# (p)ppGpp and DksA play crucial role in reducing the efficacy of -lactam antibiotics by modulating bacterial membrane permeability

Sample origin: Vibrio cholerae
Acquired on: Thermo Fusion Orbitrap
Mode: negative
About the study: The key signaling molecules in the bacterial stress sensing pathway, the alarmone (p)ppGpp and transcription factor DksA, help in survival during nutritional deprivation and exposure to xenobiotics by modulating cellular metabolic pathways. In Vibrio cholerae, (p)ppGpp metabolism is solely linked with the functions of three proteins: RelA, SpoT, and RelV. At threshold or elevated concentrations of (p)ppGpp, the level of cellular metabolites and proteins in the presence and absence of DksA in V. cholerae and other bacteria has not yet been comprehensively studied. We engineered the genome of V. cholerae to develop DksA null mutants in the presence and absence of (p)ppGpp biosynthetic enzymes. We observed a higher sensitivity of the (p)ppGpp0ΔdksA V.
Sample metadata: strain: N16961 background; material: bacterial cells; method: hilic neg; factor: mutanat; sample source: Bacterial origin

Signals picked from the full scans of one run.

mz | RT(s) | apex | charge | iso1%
519.3212 | 136 | 9.8e3 | - | -
339.9477 | 136 | 9.3e3 | - | -
114.8940 | 136 | 8.4e3 | - | -
836.5086 | 138 | 5.6e4 | - | -
676.9995 | 138 | 3.8e4 | - | -
551.9942 | 138 | 3.4e4 | - | -
553.3253 | 138 | 3.1e4 | - | -
835.0111 | 138 | 3.0e4 | 2 | 118
874.0080 | 138 | 2.9e4 | - | -
436.4880 | 138 | 2.8e4 | - | -
842.0013 | 138 | 2.1e4 | - | -
640.3329 | 138 | 2.0e4 | - | -
675.0024 | 138 | 1.9e4 | - | -
800.0087 | 138 | 1.7e4 | - | -
838.3398 | 138 | 1.7e4 | - | -
892.5076 | 138 | 1.7e4 | - | -
928.3427 | 138 | 1.6e4 | - | -
844.3175 | 138 | 1.6e4 | - | -
731.0015 | 138 | 1.4e4 | - | -
876.2609 | 138 | 1.4e4 | - | -
624.6620 | 138 | 1.3e4 | - | -
821.6704 | 138 | 1.1e4 | - | -
747.0058 | 138 | 1.1e4 | - | -
465.6520 | 138 | 1.1e4 | 3 | 117
703.6410 | 138 | 1.0e4 | - | -
674.3369 | 138 | 9.7e3 | - | -
555.3221 | 138 | 8.5e3 | - | -
382.9051 | 138 | 7.3e3 | - | -
979.3488 | 140 | 5.1e4 | - | -
980.0144 | 140 | 5.0e4 | 1 | 29
981.3457 | 140 | 5.0e4 | - | -
980.6801 | 140 | 4.4e4 | - | -
784.3374 | 140 | 3.8e4 | - | -
659.3321 | 140 | 3.5e4 | - | -
840.6695 | 140 | 3.2e4 | - | -
837.7565 | 140 | 2.7e4 | 2 | 83
982.6772 | 140 | 2.5e4 | - | -
983.3429 | 140 | 2.4e4 | - | -
479.9916 | 140 | 2.4e4 | - | -
782.3408 | 140 | 2.3e4 | - | -
871.3452 | 140 | 2.2e4 | - | -
749.0027 | 140 | 2.0e4 | - | -
151.0611 | 140 | 1.9e4 | - | -
642.9957 | 140 | 1.8e4 | - | -
589.3266 | 140 | 1.8e4 | - | -
605.6631 | 140 | 1.8e4 | - | -
695.0001 | 140 | 1.5e4 | - | -
944.6788 | 140 | 1.4e4 | - | -
750.3333 | 140 | 1.4e4 | - | -
890.0114 | 140 | 1.4e4 | 2 | 153
889.0130 | 140 | 1.3e4 | - | -
748.3359 | 140 | 1.3e4 | - | -
979.6819 | 140 | 1.2e4 | - | -
924.3484 | 140 | 1.2e4 | - | -
905.2597 | 140 | 9.7e3 | - | -
542.4945 | 140 | 9.4e3 | - | -
785.0033 | 141 | 4.5e4 | - | -
677.6654 | 141 | 3.6e4 | - | -
802.0053 | 141 | 3.0e4 | - | -
942.0161 | 141 | 2.9e4 | 2 | 90
767.3356 | 141 | 2.8e4 | - | -
678.9968 | 141 | 2.4e4 | - | -
127.0165 | 141 | 2.3e4 | - | -
768.6670 | 141 | 2.0e4 | - | -
948.0073 | 141 | 1.9e4 | 2 | 62
606.9945 | 141 | 1.6e4 | - | -
787.0002 | 141 | 1.6e4 | - | -
820.3386 | 141 | 1.5e4 | - | -
392.3183 | 141 | 1.4e4 | - | -
842.7391 | 141 | 1.4e4 | - | -
836.7588 | 141 | 1.4e4 | - | -
291.2098 | 141 | 1.3e4 | - | -
799.3435 | 141 | 1.3e4 | - | -
933.2597 | 141 | 1.3e4 | - | -
352.9890 | 141 | 1.2e4 | - | -
184.0382 | 141 | 1.2e4 | - | -
844.2375 | 141 | 1.1e4 | - | -
929.6738 | 141 | 9.4e3 | - | -
460.9926 | 143 | 5.2e4 | - | -
218.9409 | 143 | 4.8e4 | - | -
171.0429 | 143 | 3.4e4 | - | -
480.6574 | 143 | 3.3e4 | - | -
302.9813 | 143 | 3.3e4 | - | -
730.0030 | 143 | 3.1e4 | - | -
481.3231 | 143 | 3.0e4 | - | -
490.4898 | 143 | 2.9e4 | - | -
658.0005 | 143 | 2.9e4 | - | -
410.9848 | 143 | 2.6e4 | - | -
491.4883 | 143 | 2.4e4 | - | -
445.3218 | 143 | 2.4e4 | - | -
834.0126 | 143 | 2.3e4 | 2 | 57
803.3369 | 143 | 1.9e4 | - | -
381.4877 | 143 | 1.9e4 | - | -
464.3211 | 143 | 1.9e4 | - | -
275.4812 | 143 | 1.9e4 | - | -
606.3286 | 143 | 1.8e4 | - | -
732.6658 | 143 | 1.7e4 | - | -
461.6581 | 143 | 1.5e4 | - | -
586.6633 | 143 | 1.4e4 | - | -
277.4782 | 143 | 1.4e4 | - | -
604.3316 | 143 | 1.4e4 | - | -
408.6550 | 143 | 1.4e4 | - | -
554.6564 | 143 | 1.4e4 | - | -
944.2627 | 143 | 1.4e4 | 2 | 134
929.2656 | 143 | 1.3e4 | 2 | 120
439.4835 | 143 | 1.2e4 | - | -
405.9923 | 143 | 1.1e4 | - | -
514.6614 | 143 | 1.1e4 | - | -
458.9957 | 143 | 1.1e4 | - | -
425.6570 | 143 | 1.1e4 | - | -
391.6529 | 143 | 1.1e4 | - | -
326.4874 | 143 | 1.0e4 | - | -
319.2411 | 143 | 8.9e3 | - | -
595.4977 | 143 | 8.8e3 | - | -
129.0136 | 143 | 7.3e3 | - | -
498.3252 | 145 | 5.7e4 | - | -
411.9834 | 145 | 3.6e4 | - | -
765.3385 | 145 | 3.0e4 | - | -
220.9379 | 145 | 2.9e4 | - | -
946.5094 | 145 | 2.8e4 | - | -
678.3310 | 145 | 2.7e4 | - | -
834.6785 | 145 | 2.7e4 | - | -
800.6741 | 145 | 2.1e4 | - | -
781.6749 | 145 | 2.1e4 | - | -
553.9910 | 145 | 1.9e4 | - | -
110.9167 | 145 | 1.8e4 | - | -
434.4908 | 145 | 1.8e4 | - | -
587.3294 | 145 | 1.8e4 | - | -
945.2606 | 145 | 1.7e4 | 2 | 78
515.3271 | 145 | 1.6e4 | - | -
426.3227 | 145 | 1.5e4 | - | -
876.7597 | 145 | 1.4e4 | 2 | 101
570.9930 | 145 | 1.3e4 | - | -
597.4950 | 145 | 1.3e4 | - | -
173.0399 | 145 | 1.1e4 | - | -
904.7603 | 145 | 8.9e3 | - | -
407.9893 | 147 | 5.1e4 | - | -
835.3439 | 147 | 5.0e4 | - | -
355.9846 | 147 | 4.6e4 | - | -
500.3223 | 147 | 4.6e4 | - | -
515.9928 | 147 | 4.6e4 | 1 | 43
331.4800 | 147 | 4.1e4 | - | -
246.9824 | 147 | 4.0e4 | - | -
692.6703 | 147 | 3.9e4 | 1 | 39
250.9765 | 147 | 3.8e4 | - | -
766.0044 | 147 | 3.8e4 | - | -
327.4859 | 147 | 3.6e4 | - | -
408.9878 | 147 | 3.5e4 | 3 | 47
659.9976 | 147 | 3.5e4 | - | -
783.6720 | 147 | 3.3e4 | - | -
658.6662 | 147 | 3.2e4 | - | -
481.9888 | 147 | 3.2e4 | - | -
552.6594 | 147 | 3.2e4 | - | -
437.4865 | 147 | 3.2e4 | - | -
199.9702 | 147 | 3.1e4 | - | -
872.6765 | 147 | 3.0e4 | - | -
357.9816 | 147 | 3.0e4 | - | -
383.4847 | 147 | 2.7e4 | - | -
516.6586 | 147 | 2.6e4 | 3 | 75
551.3284 | 147 | 2.5e4 | - | -
768.0012 | 147 | 2.5e4 | - | -
641.6641 | 147 | 2.4e4 | - | -
802.6709 | 147 | 2.4e4 | - | -
463.6553 | 147 | 2.4e4 | - | -
462.3240 | 147 | 2.3e4 | - | -
384.4833 | 147 | 2.3e4 | - | -
587.9949 | 147 | 2.2e4 | - | -
444.6562 | 147 | 2.2e4 | - | -
837.2575 | 147 | 2.2e4 | - | -
661.3290 | 147 | 2.1e4 | - | -
446.6531 | 147 | 2.0e4 | - | -
977.3513 | 147 | 2.0e4 | - | -
332.4786 | 147 | 2.0e4 | - | -
353.9875 | 147 | 1.9e4 | - | -
729.3373 | 147 | 1.9e4 | - | -
479.3260 | 147 | 1.9e4 | - | -
875.3389 | 147 | 1.9e4 | - | -
925.6800 | 147 | 1.8e4 | - | -
438.4850 | 147 | 1.7e4 | - | -
945.3445 | 147 | 1.6e4 | - | -
513.9959 | 147 | 1.6e4 | - | -
984.0089 | 147 | 1.6e4 | - | -
428.3198 | 147 | 1.6e4 | - | -
443.9907 | 147 | 1.5e4 | - | -
786.0022 | 147 | 1.5e4 | 3 | 143
892.0083 | 147 | 1.4e4 | - | -
519.9869 | 147 | 1.4e4 | - | -
623.9962 | 147 | 1.4e4 | - | -
487.4941 | 147 | 1.4e4 | - | -
410.6520 | 147 | 1.3e4 | - | -
781.0093 | 147 | 1.3e4 | - | -
700.3125 | 147 | 1.3e4 | - | -
763.3416 | 147 | 1.2e4 | - | -
568.9963 | 147 | 1.2e4 | - | -
918.5101 | 147 | 1.2e4 | - | -
429.6507 | 147 | 1.2e4 | - | -
543.4933 | 147 | 1.1e4 | - | -
569.9945 | 147 | 1.0e4 | - | -
380.4891 | 147 | 9.8e3 | - | -
822.3357 | 147 | 9.3e3 | - | -
